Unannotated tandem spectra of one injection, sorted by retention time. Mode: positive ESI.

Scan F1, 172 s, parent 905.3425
250.115	7
249.112	95
219.101	2
187.075	5
178.058	8
177.055	100
175.075	3
167.070	9
163.075	6
161.059	3
145.028	15
137.059	5
131.049	4
114.091	4

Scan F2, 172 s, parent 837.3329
837.324	3
641.250	4
640.250	8
626.227	3
625.225	13
488.200	3
471.195	5
458.187	5
457.183	44
444.177	14
443.167	10
439.166	2
429.152	3
386.134	11
303.159	3
234.086	3
190.056	5
189.052	100
177.054	7
175.037	7
167.070	3

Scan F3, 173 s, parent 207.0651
207.065	96
192.042	31
184.969	7
180.074	3
179.070	47
177.054	5
176.083	4
176.042	6
175.039	69
174.031	8
165.052	3
164.047	34
163.039	3
161.060	4
157.039	7
151.075	20
149.096	4
149.060	7
149.023	4
148.047	6
147.117	4
147.044	98
136.052	9
133.065	3
123.080	4
123.044	5
121.065	6
120.052	5
119.086	3
119.049	100
115.964	3
105.070	4
103.055	4
99.044	6
93.070	6
91.055	41

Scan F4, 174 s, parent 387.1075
369.097	7
357.096	4
337.070	2
233.043	3
207.028	3
193.083	4
192.077	35
191.070	100
181.084	3
181.049	2
180.078	10
179.070	4
179.034	26
178.062	10
177.054	12
177.019	5
176.047	10
173.059	7
167.070	8
165.054	3
163.075	6
163.039	2
162.067	3
161.060	6
160.052	6
149.059	5
149.023	5
148.052	4
137.060	5
132.057	6
131.049	29
121.065	2
118.041	4
114.091	7
107.049	3
103.054	8

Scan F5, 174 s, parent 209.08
209.081	20
203.938	19
191.069	10
181.086	15
181.049	10
177.054	50
167.070	12
163.075	7
159.043	6
153.091	17
153.054	7
151.075	6
150.063	6
149.060	100
148.051	7
145.028	9
137.060	6
135.044	6
134.036	6
131.049	9
125.060	19
122.068	5
121.065	74
120.053	6
119.049	6
106.041	44
103.054	13
99.044	8
97.065	7
95.050	8
93.070	21
93.034	21
91.055	22
85.029	6
75.045	8
55.019	18

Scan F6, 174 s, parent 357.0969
339.086	12
327.087	5
180.038	2
179.034	42
178.026	3
177.018	4
163.075	4
162.067	21
161.059	100
149.023	8
148.052	5
147.044	11
146.036	11
137.060	8
133.065	7
131.049	5
130.041	2
119.049	3
105.070	4
72.081	2

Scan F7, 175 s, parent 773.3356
773.334	38
487.192	3
447.163	2
446.186	15
445.183	100
444.175	20
430.157	4
429.152	7
351.142	6
207.065	3
190.059	9
189.052	48
181.049	2
177.054	9
175.037	2
167.070	5
145.027	2
114.091	2

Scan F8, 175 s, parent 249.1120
249.112	100
231.102	21
221.116	8
219.101	6
218.093	4
216.078	13
205.084	6
204.078	33
203.070	6
199.075	11
198.067	4
190.062	5
189.091	27
189.054	4
188.079	7
187.075	54
175.075	5
173.059	9
171.080	18
170.072	6
169.076	7
161.096	24
160.083	7
159.080	74
157.065	15
145.065	12
144.057	7
143.085	9
141.070	5
133.101	5
133.065	5
131.085	32
129.070	20
128.062	5
117.070	5
105.070	4

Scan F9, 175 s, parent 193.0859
193.086	28
178.063	3
175.112	2
165.091	3
162.063	7
161.060	100
147.117	3
143.060	6
137.059	2
135.080	3
135.044	3
134.068	5
133.101	5
133.065	87
132.057	2
131.049	2
119.086	2
118.041	2
115.054	7
106.073	4
105.070	63
103.054	3
93.070	3
91.054	4
81.070	2
79.055	3
55.018	2

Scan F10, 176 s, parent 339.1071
307.096	3
279.101	2
247.076	2
178.058	7
177.055	100
161.059	3
146.031	2
145.028	36
109.029	6
99.044	2
97.029	2
85.029	5
81.034	14
69.034	5

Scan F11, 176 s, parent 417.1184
368.087	5
367.081	15
233.081	5
209.045	5
208.032	7
207.029	100
205.087	3
193.084	8
193.050	5
192.078	47
191.070	16
181.049	31
180.078	9
180.038	4
179.070	4
179.034	65
178.062	7
177.054	13
175.075	10
173.060	14
167.070	61
165.055	4
163.039	6
162.064	5
161.060	63
161.023	5
160.052	24
151.039	6
149.060	6
133.065	16
132.057	26
131.049	18
123.044	4
114.091	8
107.050	7
105.070	7

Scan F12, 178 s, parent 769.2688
769.263	23
585.192	3
573.191	40
572.187	100
571.181	30
558.169	18
557.164	85
554.172	8
553.170	20
543.180	29
539.150	4
525.167	10
405.115	4
381.121	4
377.082	22
361.087	14
333.092	3
263.087	4
261.073	11
243.063	9
216.074	4
216.039	9
215.066	8
193.086	3
190.060	4
189.052	23
185.056	3
177.054	13
172.049	4
167.070	9
161.059	17
147.044	4
133.065	3
114.092	3
107.011	3
83.011	4

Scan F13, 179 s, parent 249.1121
249.112	100
231.101	21
221.117	6
219.101	5
218.093	4
217.085	4
216.077	11
206.093	4
205.084	6
204.078	32
203.070	6
199.075	10
189.091	30
188.079	6
187.075	48
175.075	6
174.067	4
173.059	7
171.080	12
170.072	8
169.076	4
161.096	21
161.059	4
160.084	7
159.080	70
157.065	15
146.071	4
145.065	8
144.057	5
143.085	8
141.069	6
133.101	5
133.065	6
131.085	33
129.070	20
128.062	6

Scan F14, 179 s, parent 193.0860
193.086	37
178.062	3
175.075	2
165.091	3
162.063	8
161.059	100
150.067	2
149.059	3
147.116	4
143.060	9
143.049	3
137.059	3
135.044	2
134.068	6
133.101	3
133.065	91
132.057	4
131.049	3
119.086	3
115.054	9
107.086	3
106.073	4
105.070	67
103.054	2
95.049	3
93.070	3
91.054	4
81.070	2
79.054	4
55.018	5

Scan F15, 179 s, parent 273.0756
273.075	100
255.174	2
255.065	7
244.070	5
243.065	41
229.044	3
228.041	22
227.070	1
213.088	1
213.055	1
181.063	1
175.111	1
171.116	1
171.079	1
161.096	1
159.117	1
157.101	1
147.080	1
145.101	6
131.085	4
121.065	1
119.086	3
117.070	1
107.086	1
105.070	1
97.101	1
97.065	1
95.085	2
95.049	1
93.070	1
91.054	2
81.070	2
67.055	1
63.983	10

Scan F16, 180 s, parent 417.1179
399.108	3
209.044	4
208.032	6
207.029	100
205.049	2
193.085	5
193.049	3
192.078	17
191.070	9
181.085	2
181.049	4
180.078	4
180.037	5
179.069	3
179.034	73
178.062	4
177.055	5
167.070	17
163.038	5
161.059	23
160.052	2
151.039	3
149.060	5
133.065	8
131.049	3
107.049	2
105.070	4
64.062	5

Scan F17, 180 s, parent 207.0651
207.065	100
192.042	30
184.969	7
180.074	5
179.070	53
179.035	5
177.055	4
176.084	7
176.042	4
175.039	53
174.031	10
164.047	40
163.039	3
161.059	6
157.039	5
151.075	24
149.096	3
149.060	7
149.023	6
148.047	6
147.116	4
147.044	80
146.036	3
136.052	12
133.065	5
123.080	4
123.044	7
121.065	8
120.052	4
119.049	81
115.964	4
105.070	3
103.054	3
95.049	4
93.070	4
91.055	34

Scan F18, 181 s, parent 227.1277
227.125	19
223.075	3
185.096	4
181.122	13
177.054	5
167.070	38
164.116	6
163.112	100
149.060	4
146.104	4
145.101	42
135.117	86
135.081	4
125.060	4
121.101	20
121.065	10
119.086	16
117.070	5
111.044	4
109.101	10
107.086	29
107.049	15
99.044	10
97.101	4
97.028	4
95.086	53
95.049	12
93.070	38
83.086	19
83.050	4
81.070	23
79.055	22
71.050	5
69.070	12
67.055	14
55.055	15

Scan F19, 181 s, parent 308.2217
308.222	100
294.087	2
291.219	4
290.211	40
281.118	2
277.085	4
273.183	1
249.091	2
161.095	1
149.096	2
147.043	6
137.096	2
135.080	2
133.101	2
131.085	2
125.096	2
123.080	2
121.065	3
119.086	3
114.092	2
113.060	2
109.101	2
109.065	3
107.086	3
107.049	2
105.070	1
99.081	1
97.101	2
95.086	3
95.049	2
93.070	2
91.054	2
81.070	5
79.055	2
67.055	2
57.034	2

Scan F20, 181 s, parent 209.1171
177.055	17
163.111	50
149.060	31
145.101	63
136.120	7
135.117	84
125.060	12
121.101	25
121.065	38
119.086	20
117.070	23
111.044	7
109.065	7
107.086	71
107.049	25
106.041	13
105.070	15
99.044	15
97.065	11
97.029	8
95.086	100
95.049	20
93.070	95
93.034	8
91.054	17
83.086	26
83.050	11
81.070	51
81.034	7
79.055	59
71.050	7
69.070	22
67.055	32
57.034	7
55.055	28
55.019	20

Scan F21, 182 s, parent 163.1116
163.111	100
146.104	5
145.101	68
143.085	3
135.117	39
135.080	10
133.101	6
131.049	28
130.078	7
121.101	13
121.065	19
119.086	21
117.070	33
113.964	8
109.065	4
108.089	3
107.086	50
107.049	22
105.070	22
103.054	11
95.086	20
95.049	10
94.073	4
93.070	59
91.055	13
84.960	12
83.050	4
81.070	18
81.034	4
79.055	39
69.070	9
69.034	5
67.055	15
57.034	7
55.055	5
55.019	18

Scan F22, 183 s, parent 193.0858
193.086	55
178.062	4
175.112	3
165.091	4
165.054	3
162.063	7
161.060	98
149.060	2
147.116	4
143.060	8
143.050	2
137.059	3
135.080	3
135.044	3
134.068	6
133.101	8
133.065	100
133.028	3
132.057	4
131.049	4
119.086	3
115.054	7
107.960	3
107.086	3
106.073	4
105.070	69
103.054	3
95.086	3
95.049	4
93.070	4
91.054	6
81.070	4
81.034	3
79.055	5
67.055	3
55.018	3

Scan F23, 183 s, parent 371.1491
340.127	15
339.123	85
321.112	35
311.127	20
309.112	13
307.096	22
296.103	18
293.116	32
291.101	13
281.117	13
279.101	23
278.093	23
277.086	38
266.091	18
265.085	18
261.091	29
249.091	20
233.095	13
217.085	18
201.091	41
189.091	27
188.082	21
187.075	38
183.065	15
181.049	12
177.054	14
175.075	28
167.070	100
161.059	14
157.065	12
151.039	17
137.059	30
129.070	13
114.091	24
107.049	25
64.065	39

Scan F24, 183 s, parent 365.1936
365.193	100
347.182	11
333.111	9
321.111	2
270.953	2
240.122	2
161.060	2
137.060	2
119.085	2
114.091	8
71.977	2
55.950	2

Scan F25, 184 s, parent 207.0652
207.065	100
192.041	33
184.969	6
180.073	4
179.070	59
177.054	6
176.083	8
176.042	4
175.039	48
174.031	10
165.051	4
164.047	47
161.060	6
157.040	5
151.075	26
149.096	22
149.060	7
149.023	5
148.047	6
147.117	5
147.044	81
146.036	5
136.052	13
133.065	5
123.080	6
123.044	9
121.065	9
120.052	4
119.049	84
115.964	4
105.070	5
103.055	4
99.044	4
95.049	10
93.070	7
91.055	34

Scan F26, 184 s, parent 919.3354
919.335	100
901.319	14
890.325	8
889.322	21
871.314	5
735.259	10
723.261	11
722.243	6
721.246	15
708.243	3
707.230	9
705.254	9
704.245	3
693.250	18
692.247	8
691.237	30
689.219	4
558.206	3
555.183	4
527.188	12
415.138	4
411.141	3
381.132	3
379.101	12
363.106	3
249.113	3
207.066	3
203.070	3
178.058	3
177.054	28
175.039	3
169.047	3
167.071	12
161.060	4
145.029	7
137.060	8

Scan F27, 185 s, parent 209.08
209.081	21
203.938	17
191.070	26
181.086	12
177.054	51
167.070	12
163.112	9
163.075	7
153.091	16
153.055	8
150.063	7
149.060	100
148.051	8
145.101	11
145.029	10
139.075	8
135.117	13
134.036	9
131.049	8
125.060	21
121.065	74
107.086	15
107.050	9
106.042	49
103.054	12
97.065	9
95.086	20
95.050	12
93.070	31
93.034	31
91.055	20
81.070	11
79.055	14
75.045	8
67.055	7
55.018	20

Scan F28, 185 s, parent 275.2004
275.200	90
257.190	10
239.178	4
189.127	4
187.111	4
173.132	6
173.060	30
171.116	4
161.132	21
159.117	16
157.101	5
149.096	10
147.117	61
145.101	22
135.116	13
135.081	6
134.104	5
133.101	61
131.085	14
121.101	14
121.028	100
119.086	49
117.070	6
109.101	6
109.064	5
107.086	21
105.070	49
95.086	21
93.070	19
91.055	24
83.086	6
81.070	22
79.055	13
69.070	14
67.055	12
55.055	16

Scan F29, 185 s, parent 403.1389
353.101	12
307.096	6
280.072	7
235.075	6
231.065	8
207.065	6
199.038	7
193.083	11
193.049	18
192.078	100
191.070	26
181.049	8
180.078	21
179.070	10
178.061	7
177.054	24
168.074	6
167.070	37
166.058	6
165.054	68
163.075	8
163.039	8
161.060	39
161.024	10
160.052	21
153.054	7
149.060	15
147.044	8
137.060	36
133.028	18
132.057	20
131.049	12
121.065	8
114.091	7
107.049	11
91.054	7

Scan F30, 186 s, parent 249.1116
249.112	100
231.101	21
221.117	7
219.101	5
218.092	5
216.077	13
206.093	5
205.084	6
204.078	33
203.070	5
199.075	8
190.063	5
189.091	26
188.080	5
187.075	54
175.075	6
173.059	7
171.080	15
170.072	7
169.076	6
161.096	21
160.084	8
159.080	65
157.065	13
145.065	8
144.057	6
143.085	11
133.101	6
133.065	5
131.085	30
129.070	20
121.101	5
107.049	5
93.070	6
81.070	5
79.054	5

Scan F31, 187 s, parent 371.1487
340.126	7
339.122	27
321.111	13
311.127	9
310.117	6
309.112	7
307.097	7
296.104	7
293.117	15
291.100	5
289.085	6
281.117	14
279.101	5
278.093	8
277.085	9
265.085	6
261.091	13
249.091	11
233.096	7
217.086	6
201.091	7
199.075	7
189.092	10
187.075	21
177.054	6
175.075	36
168.073	5
167.070	100
161.059	11
159.080	5
137.059	10
133.065	6
129.070	7
114.091	6
107.049	19
64.061	9

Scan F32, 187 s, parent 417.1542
235.097	3
233.080	6
217.086	2
207.029	15
205.086	6
195.065	2
192.077	3
191.070	15
182.052	4
181.049	58
179.034	12
177.055	3
173.060	19
168.074	7
167.070	100
163.075	3
161.060	8
145.065	4
137.060	3
133.065	3
131.049	4
114.092	5
107.049	8

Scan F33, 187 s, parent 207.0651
207.065	100
192.041	28
184.969	6
180.074	5
179.070	53
177.054	6
176.083	5
176.042	6
175.039	45
174.031	10
165.050	4
164.047	44
163.039	4
161.059	5
157.039	6
151.075	22
149.096	3
149.060	8
149.023	5
148.047	7
147.117	4
147.044	80
136.052	12
133.065	5
123.080	4
123.044	7
121.065	7
120.052	4
119.085	3
119.049	86
115.964	5
109.065	3
103.054	4
95.050	4
93.070	5
91.055	29

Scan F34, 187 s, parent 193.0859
193.086	48
178.062	4
175.147	3
175.075	3
165.091	6
162.063	8
161.060	100
143.060	7
137.060	3
135.117	4
135.044	4
134.067	7
133.101	6
133.065	93
133.028	3
131.049	3
119.086	4
115.054	9
107.960	3
106.073	3
105.070	71
103.054	3
95.049	3
93.070	3
91.055	6
79.055	5

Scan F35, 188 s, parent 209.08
209.081	25
203.938	21
194.057	6
191.070	13
181.086	14
177.055	52
167.070	9
163.075	7
153.091	16
153.054	7
151.112	12
150.063	8
149.060	100
145.028	11
135.080	6
134.036	9
131.049	8
125.060	25
122.068	8
121.065	84
120.053	7
119.049	7
107.086	11
106.042	60
105.070	7
103.054	13
97.065	10
95.049	13
93.070	28
93.034	30
91.055	21
85.029	8
81.070	7
79.055	7
75.045	10
55.019	15

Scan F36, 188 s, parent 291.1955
291.193	100
273.184	31
217.159	6
175.111	12
161.096	20
159.116	11
157.101	10
149.096	31
147.116	12
147.080	27
145.101	36
135.081	36
133.101	14
131.085	24
125.096	6
123.080	12
121.101	11
121.065	17
119.086	27
117.070	14
109.101	12
109.065	20
107.086	25
105.070	25
97.101	6
95.086	24
95.049	6
93.070	27
91.055	9
81.070	29
81.034	12
79.055	12
69.070	12
67.055	19
57.034	15
55.055	15

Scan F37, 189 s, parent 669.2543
383.148	26
366.139	13
365.138	99
355.155	7
351.120	9
350.114	8
339.122	22
337.143	5
337.108	25
334.117	13
333.112	100
321.111	10
319.095	7
311.127	11
311.092	4
307.095	9
305.118	8
305.081	7
255.101	8
221.080	4
195.101	9
193.086	4
189.090	7
181.049	7
178.058	4
177.091	9
177.054	49
175.075	7
167.070	4
163.075	9
151.075	13
151.039	11
145.028	9
137.059	31
85.029	4
81.034	4

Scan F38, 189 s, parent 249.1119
249.112	100
231.101	25
221.118	6
218.093	5
216.078	13
205.084	8
204.078	36
203.070	5
199.075	10
190.062	5
189.091	32
188.080	7
187.075	57
175.075	9
173.060	9
171.080	17
170.072	7
169.076	6
161.096	29
161.060	6
160.084	7
159.080	75
157.065	18
145.065	9
144.056	7
143.085	10
133.101	7
133.065	7
131.086	35
129.070	20
128.062	7
121.101	5
107.049	9
105.070	6
93.070	6
81.070	5

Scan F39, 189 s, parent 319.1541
319.155	7
302.146	12
301.143	73
300.204	18
283.133	28
273.149	45
259.132	56
259.096	5
257.117	20
255.138	20
243.102	11
241.122	40
231.137	25
231.101	17
229.122	34
227.107	11
223.112	18
218.090	5
217.121	5
217.086	100
215.106	36
210.100	5
209.096	47
206.089	9
205.086	91
203.106	6
203.070	13
201.091	9
191.070	5
189.091	33
177.091	13
175.076	9
151.039	5
145.065	4
137.060	12
109.101	9

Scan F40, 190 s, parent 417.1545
233.081	5
207.029	6
205.086	6
192.077	3
191.070	12
182.053	3
181.049	50
179.034	4
175.075	2
174.063	2
173.060	24
168.073	7
167.070	100
161.059	4
145.065	3
131.049	3
114.091	4
107.049	7

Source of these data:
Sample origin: Euphorbiaceae
Mass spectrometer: Q-Exactive Plus
Study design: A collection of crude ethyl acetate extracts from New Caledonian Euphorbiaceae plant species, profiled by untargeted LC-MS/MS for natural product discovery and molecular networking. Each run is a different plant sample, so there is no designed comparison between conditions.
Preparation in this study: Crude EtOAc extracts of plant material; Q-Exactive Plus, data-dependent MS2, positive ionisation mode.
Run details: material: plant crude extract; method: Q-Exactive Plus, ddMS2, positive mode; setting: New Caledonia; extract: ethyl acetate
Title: New Caledonian Euphorbiaceae part1
